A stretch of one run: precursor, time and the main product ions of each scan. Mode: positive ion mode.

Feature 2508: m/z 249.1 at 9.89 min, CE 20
(177.1,100%), (195.1,33%), (149.1,30%), (131.1,28%), (159.1,28%), (107.1,23%)

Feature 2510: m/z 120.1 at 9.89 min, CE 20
(74.1,100%), (102.1,17%), (72.1,9%)

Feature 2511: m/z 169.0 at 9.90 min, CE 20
(169.0,100%), (141.0,42%), (96.0,30%), (95.1,29%), (152.0,28%), (70.0,21%), (126.0,20%), (98.0,17%), (124.1,12%), (69.0,9%), (74.0,9%), (95.1,7%), (124.0,7%), (123.1,6%)

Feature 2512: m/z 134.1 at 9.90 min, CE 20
(70.1,100%), (71.1,71%), (86.1,64%), (88.1,56%), (90.1,37%), (68.1,24%), (86.1,22%), (132.1,21%)

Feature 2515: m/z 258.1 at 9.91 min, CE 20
(90.1,100%), (104.1,50%)

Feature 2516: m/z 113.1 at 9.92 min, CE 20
(70.1,100%), (113.1,94%)

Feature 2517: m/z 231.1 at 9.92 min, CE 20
(169.0,100%)

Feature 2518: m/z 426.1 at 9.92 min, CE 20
(90.1,100%), (313.3,6%)

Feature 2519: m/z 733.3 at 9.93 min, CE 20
(733.3,100%), (184.1,97%)

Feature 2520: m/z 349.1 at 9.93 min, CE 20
(169.0,100%), (170.0,8%)

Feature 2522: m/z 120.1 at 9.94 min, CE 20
(74.1,100%), (102.1,14%), (84.0,6%), (120.1,5%), (75.1,4%)

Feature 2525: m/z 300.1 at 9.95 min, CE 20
(120.1,100%), (74.1,27%), (102.1,17%), (121.1,4%)

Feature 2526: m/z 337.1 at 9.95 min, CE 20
(169.0,100%), (170.0,6%)

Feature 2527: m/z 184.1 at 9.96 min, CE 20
(169.0,100%)

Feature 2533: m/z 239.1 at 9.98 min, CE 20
(120.1,100%), (74.1,39%), (102.1,23%), (84.0,4%)

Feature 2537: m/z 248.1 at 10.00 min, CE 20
(246.2,100%)

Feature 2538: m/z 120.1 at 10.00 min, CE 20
(74.1,100%), (102.1,15%), (84.0,8%)

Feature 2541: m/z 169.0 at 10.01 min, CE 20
(95.1,100%), (169.0,16%), (124.1,10%), (152.0,7%), (141.0,7%), (96.1,6%), (96.0,6%), (70.0,6%), (126.0,5%), (81.0,4%), (68.1,3%)

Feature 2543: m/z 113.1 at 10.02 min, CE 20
(113.1,100%), (70.1,56%)

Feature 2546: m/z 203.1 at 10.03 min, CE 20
(85.0,100%), (101.0,38%)

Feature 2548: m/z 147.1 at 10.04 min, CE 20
(84.0,100%), (130.1,31%)

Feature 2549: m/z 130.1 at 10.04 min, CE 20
(86.1,100%), (84.0,60%)

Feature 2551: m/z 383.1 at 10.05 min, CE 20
(203.1,100%), (204.1,7%)

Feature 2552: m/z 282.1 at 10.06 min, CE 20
(262.1,100%), (120.1,99%), (90.1,86%)

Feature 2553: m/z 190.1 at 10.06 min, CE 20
(109.1,100%), (127.1,89%), (137.1,84%), (84.1,65%)

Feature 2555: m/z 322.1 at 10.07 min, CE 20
(142.1,100%), (203.1,60%), (120.1,18%)

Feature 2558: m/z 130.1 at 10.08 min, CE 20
(84.0,100%), (86.1,32%)

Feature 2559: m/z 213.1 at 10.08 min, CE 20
(212.1,100%)

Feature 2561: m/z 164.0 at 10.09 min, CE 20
(162.1,100%), (103.0,47%), (120.1,41%)

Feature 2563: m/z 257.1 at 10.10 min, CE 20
(127.1,100%)

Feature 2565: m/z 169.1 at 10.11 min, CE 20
(95.1,100%), (124.1,22%), (96.1,9%), (169.0,7%), (97.1,6%)

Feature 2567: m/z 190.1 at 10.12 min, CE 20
(137.1,100%), (81.1,74%)

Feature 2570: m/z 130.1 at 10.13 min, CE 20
(84.0,100%), (130.1,14%), (86.1,9%), (85.1,7%)

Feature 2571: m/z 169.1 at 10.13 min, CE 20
(95.1,100%), (124.1,45%), (96.1,9%)

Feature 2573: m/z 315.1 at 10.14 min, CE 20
(169.1,100%), (168.1,25%), (151.1,21%), (152.0,13%), (170.1,6%)

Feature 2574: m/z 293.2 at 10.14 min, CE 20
(147.1,100%), (130.1,65%), (84.0,21%), (101.1,9%), (276.2,6%), (148.1,4%), (131.1,3%)

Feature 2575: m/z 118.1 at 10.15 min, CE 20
(74.1,100%), (118.1,22%), (102.1,12%), (84.0,8%)

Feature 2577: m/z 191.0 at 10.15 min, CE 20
(81.1,100%)

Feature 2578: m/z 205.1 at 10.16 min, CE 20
(85.0,100%)

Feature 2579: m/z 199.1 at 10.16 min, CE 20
(85.0,100%)

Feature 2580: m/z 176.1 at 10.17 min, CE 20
(118.1,100%)

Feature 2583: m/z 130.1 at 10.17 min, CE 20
(84.0,100%), (130.1,13%), (85.1,6%), (85.0,4%)

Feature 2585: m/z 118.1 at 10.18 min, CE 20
(74.1,100%), (72.1,36%), (118.1,31%), (118.1,16%), (102.1,13%)

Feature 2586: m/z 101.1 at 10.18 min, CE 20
(84.0,100%)

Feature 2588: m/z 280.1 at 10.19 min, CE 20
(262.1,100%), (216.1,37%), (72.1,25%), (84.1,23%), (118.1,22%), (263.1,19%), (244.1,17%), (234.1,15%)

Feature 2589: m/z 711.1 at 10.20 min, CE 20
(338.1,100%), (340.1,60%), (336.1,45%), (444.1,38%), (446.1,36%), (499.1,31%), (497.1,31%), (391.1,30%), (393.1,25%), (177.0,21%), (179.0,20%), (501.1,17%), (448.1,15%), (389.1,11%), (342.1,11%), (285.1,11%), (442.1,10%), (552.1,10%)

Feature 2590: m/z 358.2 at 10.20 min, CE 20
(212.1,100%)

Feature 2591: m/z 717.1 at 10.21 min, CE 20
(340.1,100%), (342.1,73%), (338.1,48%), (448.1,40%), (501.1,39%), (393.1,36%), (446.1,33%), (503.1,29%), (395.1,27%), (450.1,24%), (179.0,22%), (499.1,22%), (344.0,19%), (287.0,17%), (177.0,14%), (181.0,12%), (397.1,12%), (554.1,11%)

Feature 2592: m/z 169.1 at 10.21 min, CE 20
(95.1,100%), (124.1,46%), (96.1,15%)

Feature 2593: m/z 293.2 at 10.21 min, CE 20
(147.1,100%), (130.1,71%), (276.1,50%), (230.1,24%), (84.0,14%), (258.1,11%), (86.1,11%), (101.1,8%), (148.1,7%), (132.1,6%)

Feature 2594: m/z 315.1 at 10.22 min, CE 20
(315.2,100%)

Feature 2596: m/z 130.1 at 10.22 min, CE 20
(84.0,100%), (130.1,13%), (85.1,5%), (85.0,4%)

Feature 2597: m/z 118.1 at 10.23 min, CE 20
(72.1,100%), (74.1,90%), (76.0,63%), (118.1,46%), (101.0,38%), (73.0,34%), (118.1,25%), (102.1,11%), (84.0,10%), (70.1,10%), (72.1,10%)

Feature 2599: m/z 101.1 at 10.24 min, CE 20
(84.0,100%)

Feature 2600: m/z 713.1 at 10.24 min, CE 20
(338.1,100%), (340.1,83%), (446.1,60%), (499.1,54%), (177.0,51%), (179.0,43%), (393.1,41%), (501.1,38%), (391.1,37%), (444.1,37%), (497.1,33%), (448.1,30%), (336.1,29%), (342.1,27%), (418.6,20%), (71.0,20%), (552.1,19%), (419.6,18%)

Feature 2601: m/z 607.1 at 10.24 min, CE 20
(312.6,100%)

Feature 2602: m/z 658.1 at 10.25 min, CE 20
(340.1,100%), (338.1,90%)

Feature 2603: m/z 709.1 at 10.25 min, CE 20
(338.1,100%), (336.1,68%), (444.1,57%), (177.0,47%), (391.1,45%), (497.1,45%), (340.1,42%), (446.1,41%), (499.1,35%), (179.0,28%), (393.1,26%), (442.1,22%), (389.1,21%), (418.6,17%), (552.1,17%), (495.1,16%), (71.0,16%), (285.1,16%)

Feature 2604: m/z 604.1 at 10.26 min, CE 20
(338.1,100%)

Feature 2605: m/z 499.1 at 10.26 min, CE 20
(177.0,100%), (179.0,88%)

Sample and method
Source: Homo sapiens
Mass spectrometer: Bruker Impact II QqTOF
Preparation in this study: Serum extracted with methanol and methyl tert-butyl ether, polar phase reconstituted in acetonitrile/water; HILIC (SeQuant ZIC-pHILIC) LC-MS/MS on Bruker Impact II QqTOF, data-dependent acquisition, positive mode.
Material: serum
Clinical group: compensated NAFLD-related cirrhosis
Method: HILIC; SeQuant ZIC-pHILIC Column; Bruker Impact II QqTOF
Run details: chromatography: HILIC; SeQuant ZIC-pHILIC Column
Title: Cirrhosis-related metabolomics study
